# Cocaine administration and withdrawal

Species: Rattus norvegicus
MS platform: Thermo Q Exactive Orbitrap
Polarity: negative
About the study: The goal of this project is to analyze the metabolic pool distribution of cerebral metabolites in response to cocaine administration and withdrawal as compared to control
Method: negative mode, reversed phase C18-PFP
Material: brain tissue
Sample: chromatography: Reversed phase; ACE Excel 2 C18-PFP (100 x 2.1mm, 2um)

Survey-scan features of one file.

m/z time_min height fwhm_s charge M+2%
879.3 4.97 1.2e4 3 - -
389.2 4.97 1.1e4 2 - -
309.3 4.97 1.1e4 5 - -
203.2 4.97 6.0e3 2 - -
365.3 4.97 5.8e3 3 - -
434.3 4.97 5.5e3 2 - -
519.2 4.98 2.3e4 2 1 25
400.4 4.98 1.8e4 2 - -
277.2 4.98 1.4e4 2 - -
475.4 4.98 1.4e4 2 1 -
997.8 4.98 1.1e4 1 - -
350.3 4.98 1.0e4 2 - -
602.1 4.98 8.4e3 3 1 -
625.2 4.98 7.4e3 2 - -
497.2 4.99 3.8e4 3 1 20
536.4 4.99 1.6e4 2 1 -
325.3 4.99 1.4e4 3 - -
516.4 4.99 1.4e4 2 - -
703.6 4.99 7.5e3 1 - -
326.4 4.99 6.1e3 6 - -
834.3 4.99 6.0e3 2 - -
422.2 5.00 3.4e4 2 1 -
464.3 5.00 3.2e4 3 1 -
195.1 5.00 3.0e4 2 1 -
248.2 5.00 2.8e4 2 - -
510.1 5.00 1.4e4 3 - -
550.5 5.00 1.3e4 3 - -
343.4 5.00 1.2e4 3 - -
804.3 5.00 1.1e4 3 1 -
374.3 5.00 9.2e3 3 - -
501.2 5.00 7.8e3 1 - -
594.6 5.00 5.8e3 3 - -
510.8 5.00 2.4e4 2 - -
761.1 5.00 1.8e4 2 1 27
446.1 5.00 1.4e4 3 - -
844.2 5.00 1.2e4 3 1 -
916.4 5.00 1.0e4 3 1 -
877.2 5.00 9.8e3 2 1 -
917.8 5.00 9.6e3 4 1 -
757.6 5.00 7.3e3 3 - -
